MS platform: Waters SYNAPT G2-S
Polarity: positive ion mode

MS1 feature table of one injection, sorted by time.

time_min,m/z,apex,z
7.37,157.078,4.9e2,-
7.43,652.430,4.7e2,-
7.44,287.146,6.0e2,-
7.44,112.949,4.5e2,-
7.46,301.075,5.7e2,-
7.59,182.185,4.6e3,1
7.63,271.150,3.4e3,1
7.66,273.166,2.8e4,1
7.66,289.140,1.2e3,-
7.66,335.139,8.6e2,-
7.68,251.183,5.9e2,-
7.74,239.086,1.6e4,1
7.74,229.138,7.1e3,1
7.74,217.103,5.7e3,1
7.74,173.075,4.9e3,1
7.74,155.064,2.3e3,-
7.74,111.037,8.4e2,-
7.74,291.112,5.4e2,-
7.74,255.061,5.2e2,-
7.77,243.118,7.4e2,-
7.77,158.185,5.5e2,-
7.77,301.073,4.5e2,-
7.96,104.064,5.2e2,-
7.97,227.056,8.3e2,-
7.97,139.001,5.6e2,-
8.04,185.110,4.3e3,1
8.10,257.134,8.3e3,1
8.12,236.165,1.4e3,-
8.12,271.114,5.0e2,-
8.19,130.960,5.1e2,-
8.20,177.122,1.1e3,-
8.22,309.228,4.5e2,-
8.26,331.211,6.6e3,1
8.26,255.118,2.0e3,-
8.28,347.184,4.8e2,-
8.30,179.102,6.0e2,-
8.32,96.954,3.8e3,-
8.35,329.196,1.3e3,-
8.39,161.090,1.3e3,1
8.39,171.144,8.1e2,-
8.39,133.058,4.7e2,-
8.41,233.076,1.3e4,1
8.41,149.054,5.2e3,1
8.41,105.026,1.3e3,-
8.41,118.058,4.4e2,-
8.46,271.151,4.9e2,-
8.48,211.060,5.6e2,-
8.48,72.930,4.8e2,-
8.50,127.025,4.5e2,-
8.51,157.078,4.9e2,-
8.54,277.103,1.1e3,1
8.54,213.106,9.3e2,-
8.54,112.949,6.6e2,-
8.56,301.162,8.4e2,1
8.56,199.127,6.3e2,-
8.60,232.987,3.5e3,-
8.60,234.984,2.2e3,-
8.60,108.998,9.4e2,-
8.60,254.970,5.6e2,-
8.63,301.076,6.2e2,-
8.74,367.271,5.0e2,-
8.76,389.256,1.2e3,-
8.76,126.965,5.0e2,-
8.76,235.044,4.5e2,-
8.79,329.158,5.0e2,-
8.81,315.178,8.0e3,1
8.81,331.153,5.3e2,-
8.84,174.007,5.4e2,-
8.91,138.038,6.2e2,-
8.94,252.024,7.4e2,1
8.96,414.306,1.9e3,-
8.96,138.035,4.5e2,-
8.98,137.035,4.8e3,-
8.98,178.063,8.8e2,-
8.98,76.998,7.5e2,-
9.00,313.163,2.2e3,1
9.00,173.160,4.9e2,-
9.02,84.952,1.3e3,-
9.04,266.172,1.1e3,-
9.05,226.177,1.1e3,-
9.05,191.138,5.8e2,-
9.11,301.076,5.3e2,1
9.16,412.290,6.9e2,-
9.19,414.307,1.2e4,1
9.19,432.318,2.6e3,-
9.19,472.313,1.2e3,-
9.19,339.272,7.0e2,-
9.19,102.006,4.5e2,-
9.21,268.965,3.1e3,-
9.21,270.962,3.0e3,-
9.21,137.981,1.9e3,-
9.21,272.959,9.2e2,-
9.21,144.976,4.4e2,-
9.23,299.110,1.6e3,-
9.32,200.141,5.0e2,-
9.34,430.303,2.1e3,1
9.34,285.131,7.6e2,-
9.34,137.036,7.0e2,-
9.35,284.961,5.3e2,-
9.35,400.288,5.0e2,-
9.35,286.958,4.9e2,-
9.37,373.225,1.5e3,1
9.37,414.307,1.1e3,-
9.42,213.142,1.6e4,1
9.45,105.026,1.2e3,-
9.45,355.266,6.1e2,-
9.45,448.315,4.8e2,-
9.47,218.151,1.0e3,-
9.52,261.108,3.0e4,1
9.52,163.070,1.7e3,1
9.52,277.082,5.9e2,-
9.52,118.058,5.6e2,-
9.54,233.112,7.8e2,-
9.57,215.122,8.8e2,-
9.59,371.208,5.0e2,-
9.61,471.331,7.3e3,1
9.61,489.343,4.0e3,1
9.61,396.294,3.2e3,-
9.61,529.338,1.5e3,-
9.61,414.306,8.3e2,-
9.61,255.136,6.6e2,-
9.61,545.308,6.3e2,-
9.61,227.123,5.8e2,-
9.61,233.073,5.1e2,-
9.65,283.150,1.1e3,-
9.65,243.156,5.8e2,-
9.68,259.092,8.3e2,-
9.73,250.175,2.1e3,1
9.73,308.207,7.7e2,-
9.73,192.134,1.9e3,1
9.73,301.077,8.2e2,-
9.77,104.001,4.5e2,-
9.79,181.117,8.5e2,-
9.79,297.217,5.9e2,-
9.81,259.092,1.6e3,1
9.84,240.230,5.3e3,-
9.84,381.256,4.9e3,1
9.84,365.282,3.0e3,1
9.84,343.297,1.3e3,-
9.84,365.173,6.8e2,-
9.86,194.113,4.7e2,-
9.89,289.177,8.0e2,-
9.93,158.148,2.1e3,-
9.93,294.205,9.7e2,-
9.93,249.183,8.3e2,-
9.93,205.154,5.5e2,-
9.97,414.308,1.3e6,1
9.97,472.313,3.1e5,1
9.97,488.287,1.4e5,1
9.97,339.270,9.8e4,1
9.97,432.318,8.7e4,1
9.97,321.259,4.1e4,-
9.97,201.159,1.2e4,-
9.97,485.232,8.4e3,1
9.97,506.252,7.5e3,1
9.97,215.176,7.4e3,-
9.97,175.143,6.0e3,1
9.97,226.624,5.0e3,2
9.97,235.629,5.0e3,2
9.97,244.635,4.7e3,-
9.97,189.159,4.4e3,-
9.97,161.126,4.2e3,-
9.97,252.157,4.1e3,-
9.97,211.144,3.9e3,-
9.97,177.122,3.6e3,-
9.97,159.111,3.5e3,-
9.97,504.252,3.2e3,-
9.97,145.095,3.1e3,-
9.97,147.111,3.1e3,-
9.97,163.106,2.9e3,-
9.97,266.173,2.8e3,-
9.97,239.177,2.7e3,-
9.97,199.144,2.6e3,-
9.97,128.055,2.4e3,-
9.97,213.160,2.4e3,-
9.97,334.239,2.2e3,-
9.97,133.095,2.2e3,-
9.97,191.138,2.1e3,-
9.97,173.127,1.9e3,-
9.97,131.079,1.9e3,-
9.97,135.110,1.9e3,-
9.97,143.079,1.8e3,-
9.97,149.126,1.7e3,-
9.97,231.171,1.7e3,-
9.97,119.079,1.7e3,-
9.97,171.111,1.6e3,-
9.97,141.064,1.6e3,-
9.97,118.058,1.5e3,-
9.97,105.063,1.4e3,-
9.97,115.047,1.3e3,-
9.97,121.095,1.3e3,-
9.97,197.128,1.3e3,-
9.97,157.095,1.3e3,-
9.97,452.255,1.2e3,-
9.97,175.106,1.1e3,-
9.97,107.079,1.1e3,-
9.97,117.063,1.1e3,-
9.97,207.615,1.0e3,-
9.97,255.210,9.8e2,-
9.97,511.273,9.4e2,-
9.97,413.299,9.1e2,-
9.97,451.293,8.2e2,-
9.97,168.076,7.6e2,-
9.97,81.062,7.2e2,-
9.97,149.090,6.6e2,-
9.97,95.078,5.1e2,-
9.97,91.047,5.0e2,-
9.97,244.212,4.5e2,-
10.00,325.213,1.5e3,-
10.03,214.249,1.7e3,-
10.03,365.207,5.3e2,-
10.07,288.290,3.5e3,-
10.07,230.245,2.1e3,-
10.07,172.165,1.5e3,-
10.07,627.240,1.0e3,1
10.07,261.108,1.0e3,-
10.09,244.261,3.0e3,1
10.09,271.187,2.6e3,-
10.09,228.265,2.0e3,-
10.09,215.122,7.6e2,-
10.09,304.286,7.1e2,-
10.09,239.086,4.6e2,-
10.16,255.155,1.3e3,-
10.17,299.183,1.7e3,-
10.17,171.133,7.9e2,-
10.20,488.278,6.0e2,-
10.20,257.115,4.7e2,-
10.20,137.036,4.5e2,-
10.22,395.173,9.7e2,-
10.22,411.147,7.0e2,1
10.22,437.272,4.5e2,-
10.23,373.190,6.7e2,1
10.23,473.324,4.5e2,-
10.27,173.073,5.4e2,-
10.29,121.021,5.6e2,-
10.31,149.017,7.9e3,1
10.31,245.076,6.6e3,1
10.31,163.034,1.2e3,-
10.31,307.133,7.4e2,-
10.31,209.150,6.3e2,-
10.38,269.172,7.7e2,-
10.38,299.183,6.3e2,-
10.38,267.154,6.1e2,-
10.38,213.144,4.9e2,-
10.41,376.263,5.4e3,1
10.41,348.994,3.0e3,-
10.41,350.990,2.9e3,1
10.41,250.998,2.7e3,-
10.41,174.987,2.5e3,-
10.41,329.006,1.5e3,-
10.41,785.309,1.3e3,1
10.41,327.010,1.3e3,-
10.41,176.984,9.3e2,-
10.41,398.247,9.2e2,-
10.44,98.977,2.3e3,-
10.44,252.994,1.5e3,-
10.44,460.203,1.4e3,-
10.44,476.179,1.1e3,-
10.44,769.334,9.8e2,1
10.49,350.257,1.6e3,-
10.50,239.087,7.4e2,-
10.52,252.121,1.5e3,1
10.52,273.165,4.8e2,-
10.57,214.122,2.4e3,-
10.59,113.957,2.0e3,-
10.60,535.345,5.7e2,-
10.61,285.203,8.4e2,-
10.61,192.155,6.0e2,-
10.61,217.102,5.9e2,-
10.62,523.187,7.7e2,1
10.62,507.210,5.0e2,-
10.63,329.232,2.2e3,1
10.63,124.082,4.8e2,-
10.64,357.171,5.1e2,-
10.67,453.176,1.2e4,1
10.67,437.201,5.8e3,1
10.67,415.218,3.7e3,-
10.67,119.079,1.2e3,-
10.67,374.331,1.2e3,-
10.69,409.288,2.3e3,-
10.69,268.262,2.0e3,-
10.69,304.301,2.0e3,-
10.69,393.314,1.3e3,-
10.69,371.331,8.3e2,-
10.71,316.322,9.6e2,-
10.72,258.277,1.9e3,1
10.72,209.186,1.7e3,-
10.74,272.294,7.7e2,-
10.75,191.174,4.6e2,-
10.78,97.962,1.2e3,-
10.80,213.181,4.7e2,-
10.81,235.164,7.1e2,-
10.82,377.171,8.1e2,1
10.82,399.154,5.7e2,-
10.83,254.083,5.2e2,-
10.83,239.159,1.3e3,1
10.83,241.175,1.1e3,-
10.83,357.174,7.0e2,-
10.83,301.076,6.2e2,-
10.83,256.084,5.3e2,-
10.83,415.131,4.8e2,-
10.88,285.203,4.5e3,1
10.88,301.177,1.3e3,-
10.88,186.180,8.6e2,-
10.88,141.952,7.1e2,-
10.88,115.957,6.4e2,-
10.89,230.116,5.1e2,-
10.89,151.092,4.6e2,-
10.91,293.208,1.6e3,1
10.91,329.232,6.8e2,-
10.91,307.248,5.8e2,-
10.92,523.207,5.9e2,-
10.92,327.219,5.3e2,-
10.93,217.102,6.4e2,-
10.93,236.164,4.6e2,-
10.94,337.237,2.6e3,1
10.94,353.212,1.4e3,-
10.94,191.175,9.0e2,-
10.94,309.184,6.0e2,-
10.94,327.215,5.8e2,-
10.94,249.182,5.5e2,-
10.94,243.881,4.7e2,-
10.95,285.093,1.4e3,-
10.95,135.110,7.5e2,-
10.95,341.196,5.7e2,-
10.95,253.215,5.1e2,-
11.02,337.107,3.1e4,1
11.02,149.054,5.0e3,1
11.02,353.082,3.8e3,1
11.02,186.181,2.0e3,-
11.02,435.207,1.9e3,-
11.02,451.180,1.2e3,-
11.02,451.184,1.2e3,-
11.02,395.212,1.1e3,1
11.02,105.027,8.9e2,-
11.04,357.241,7.2e2,-
11.04,452.184,6.2e2,1
11.04,325.209,5.2e2,-
11.06,253.139,1.1e3,-
11.06,597.249,6.5e2,-
11.06,365.197,5.5e2,-
11.06,581.273,5.1e2,1
11.07,416.320,6.6e2,-
11.09,307.189,4.9e2,-
11.11,283.187,6.1e2,-
11.11,371.189,5.7e2,-
11.12,186.181,1.6e3,1
11.13,241.881,7.1e2,-
11.15,839.324,1.1e4,1
11.15,823.349,7.9e3,1
11.15,818.391,2.5e3,1
11.15,229.083,1.1e3,-
11.15,783.354,6.0e2,-
11.15,671.296,5.2e2,-
11.17,354.288,1.7e3,-
11.17,175.127,7.0e2,-
11.17,271.169,5.6e2,-
11.22,430.895,3.2e3,-
11.22,432.892,2.3e3,-
11.22,314.343,1.7e3,-
11.22,320.920,1.3e3,-
11.22,318.924,1.2e3,-
11.25,332.333,5.3e3,1
11.25,322.182,7.8e2,1
11.27,402.363,6.8e3,1
11.27,283.263,7.6e2,-
11.27,227.197,6.1e2,-
11.32,251.161,1.0e3,-
11.32,249.180,9.9e2,-
11.33,273.109,3.5e3,-
11.33,149.018,1.7e3,-
11.33,251.164,6.9e2,-
11.33,163.033,5.1e2,-
11.33,669.291,5.1e2,-
11.38,284.331,2.7e3,-
11.38,372.352,2.2e3,1
11.38,241.175,1.4e3,-
11.38,397.168,7.8e2,-
11.42,111.085,1.8e3,-
11.42,112.081,6.2e2,-
11.42,114.096,5.9e2,-
11.42,150.097,5.3e2,-
11.42,149.076,4.5e2,-
11.44,200.197,2.3e3,-
11.44,255.191,4.9e2,-
11.45,326.380,6.6e3,1
11.45,299.219,8.6e2,-
11.45,315.196,5.8e2,-
11.49,327.080,1.5e4,1
11.49,349.063,1.8e3,-
11.49,840.334,6.1e2,-
11.51,451.197,4.6e2,-
11.53,416.378,4.8e2,-
11.55,163.070,1.0e3,-
11.56,307.095,1.7e3,-
11.56,322.181,6.8e2,-
11.57,413.146,5.3e2,-
11.57,358.372,4.6e2,-
11.59,437.323,1.3e3,-
11.59,296.295,9.6e2,-
